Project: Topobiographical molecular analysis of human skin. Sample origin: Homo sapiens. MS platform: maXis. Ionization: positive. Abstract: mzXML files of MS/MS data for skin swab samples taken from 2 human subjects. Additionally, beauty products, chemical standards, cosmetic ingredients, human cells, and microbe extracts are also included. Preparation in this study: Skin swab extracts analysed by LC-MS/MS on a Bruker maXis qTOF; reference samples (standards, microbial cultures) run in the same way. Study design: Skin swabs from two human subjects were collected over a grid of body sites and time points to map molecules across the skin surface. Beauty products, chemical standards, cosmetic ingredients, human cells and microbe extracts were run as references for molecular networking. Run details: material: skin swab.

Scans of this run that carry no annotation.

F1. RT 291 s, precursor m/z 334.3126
149.0600 [10000]
332.3152 [7539]
105.0328 [3708]
150.0601 [1733]
151.0629 [1653]
316.2814 [1532]
270.2791 [1169]
119.0849 [1049]
128.0588 [1008]
172.0615 [1008]
241.1627 [1008]
108.0864 [927]
237.0829 [927]
279.2383 [927]
295.0166 [927]
164.0820 [887]
215.1772 [887]
224.1078 [887]
247.1710 [887]
249.0375 [887]
269.1051 [887]
273.1285 [887]

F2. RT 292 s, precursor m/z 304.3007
286.2727 [10000]
268.2617 [5640]
287.2827 [2387]
256.2645 [1696]
269.2621 [1592]
251.2405 [1488]
240.2670 [1454]
238.2448 [1177]
141.1242 [1038]
125.0306 [969]
217.0977 [934]
263.0784 [934]
265.1604 [934]
274.1845 [900]
242.2571 [865]
246.0971 [865]
169.0911 [796]
187.1530 [796]
219.0944 [796]
261.1867 [796]
282.1660 [796]
287.2046 [796]

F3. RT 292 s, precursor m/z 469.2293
105.0680 [10000]
261.1074 [9494]
409.1830 [8747]
467.2288 [7000]
344.6746 [6747]
453.1478 [6747]
151.1109 [6249]
233.0836 [6249]
289.2129 [6249]
141.0770 [6000]
174.9977 [6000]
245.1001 [6000]
209.1538 [5747]
259.0895 [5747]
325.1952 [5747]
428.1136 [5747]
159.1130 [5498]
192.1443 [5498]
225.0794 [5498]
355.1923 [5498]
99.0424 [5249]
171.1137 [5249]

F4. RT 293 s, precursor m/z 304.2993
268.2669 [10000]
286.2740 [7174]
127.1112 [4021]
263.0763 [4021]
256.2634 [3803]
222.1212 [3369]
211.0096 [3151]
296.1585 [3151]
195.1267 [3044]
113.0620 [2826]
155.1037 [2826]
229.1362 [2826]
247.0118 [2826]
221.0971 [2718]
267.1974 [2718]
122.0781 [2608]
195.0962 [2608]
209.1912 [2608]
212.1057 [2608]
228.1381 [2608]
137.0630 [2500]
147.1172 [2500]

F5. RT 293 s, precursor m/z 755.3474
201.1139 [10000]
242.0901 [8996]
256.1059 [8996]
294.2831 [8666]
441.2160 [8666]
537.2729 [8666]
145.0626 [8332]
202.1289 [8332]
268.2580 [8332]
508.2999 [8332]
119.0871 [7997]
141.0712 [7997]
335.1644 [7997]
347.2002 [7997]
421.2222 [7997]
596.2970 [7997]
129.1005 [7667]
155.0814 [7667]
180.0919 [7667]
199.0511 [7667]
249.1099 [7667]
416.0558 [7667]

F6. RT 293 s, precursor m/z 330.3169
149.0601 [10000]
105.0323 [3281]
294.2799 [2927]
150.0634 [1808]
295.2743 [963]
265.2163 [727]
279.2329 [707]
120.9228 [688]
253.0732 [668]
136.9722 [570]
293.2058 [570]
119.0893 [550]
275.1612 [550]
261.1578 [530]
149.0965 [491]
265.0665 [491]
105.0740 [471]
112.1232 [471]
113.0980 [471]
311.2071 [471]
201.0083 [452]
139.0768 [432]

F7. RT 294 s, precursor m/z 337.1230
335.2185 [10000]
201.0025 [2774]
138.1002 [1898]
205.0906 [1898]
217.1826 [1898]
321.2025 [1752]
133.1001 [1679]
171.0356 [1679]
133.9593 [1606]
171.1084 [1533]
155.1086 [1460]
263.2052 [1460]
279.1415 [1460]
325.1485 [1460]
117.0692 [1387]
123.1194 [1387]
167.1087 [1387]
227.0582 [1387]
235.1689 [1387]
266.1324 [1387]
279.1681 [1387]

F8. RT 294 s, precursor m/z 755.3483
195.1170 [10000]
271.1770 [9286]
753.4188 [9051]
253.1543 [7622]
395.1790 [7382]
555.3024 [7382]
257.1441 [6668]
265.0308 [6668]
115.0537 [6429]
131.0801 [6429]
266.1194 [6193]
130.1054 [5954]
144.0967 [5954]
145.0290 [5954]
230.0369 [5954]
453.1705 [5954]
168.0971 [5714]
194.1170 [5714]
336.1677 [5714]
746.7727 [5714]
95.0509 [5479]
171.1245 [5479]

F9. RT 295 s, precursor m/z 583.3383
581.3572 [10000]
123.0422 [6270]
338.1135 [5422]
365.1317 [5422]
255.0728 [4914]
140.0774 [4744]
279.8196 [4744]
163.0421 [4575]
581.2692 [4575]
581.3196 [4575]
131.0869 [4405]
341.1841 [4405]
165.0640 [4069]
409.2262 [4069]
240.1912 [3900]
243.1140 [3900]
252.1629 [3900]
363.2144 [3900]
142.0207 [3730]
267.1601 [3730]
420.2758 [3730]
423.2647 [3730]

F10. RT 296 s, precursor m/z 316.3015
149.0595 [10000]
298.2732 [7056]
280.2635 [6101]
299.2756 [2164]
254.2485 [1647]
281.2646 [1245]
150.0648 [1144]
105.0332 [1107]
109.1003 [1019]
262.2534 [767]
255.2493 [755]
250.2516 [654]
183.1355 [465]
237.2215 [465]
245.2228 [440]
147.1201 [415]
151.0690 [415]
112.0726 [390]
123.1171 [390]
167.0675 [352]
99.0403 [339]
133.1055 [339]

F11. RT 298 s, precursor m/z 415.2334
119.0854 [10000]
120.0872 [1530]
412.6962 [1416]
107.0858 [1218]
135.0796 [1218]
413.2569 [991]
335.2235 [906]
229.1415 [878]
383.2425 [878]
321.1097 [793]
261.1093 [765]
294.1497 [737]
105.0326 [708]
146.1084 [708]
255.0758 [708]
365.2556 [708]
110.0757 [680]
133.0656 [680]
125.0972 [652]
136.0916 [652]
153.1289 [652]
160.0827 [652]

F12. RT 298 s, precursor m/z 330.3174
294.2806 [10000]
149.0595 [5352]
105.0331 [2166]
295.2838 [2017]
276.2768 [1125]
312.2857 [1061]
277.2308 [955]
264.2700 [892]
228.2312 [870]
263.2566 [870]
292.2641 [849]
150.0662 [743]
194.9960 [743]
161.1284 [722]
266.2815 [679]
275.1618 [679]
261.1061 [637]
248.2349 [594]
313.3003 [594]
292.1243 [573]
234.1196 [531]
125.0950 [510]
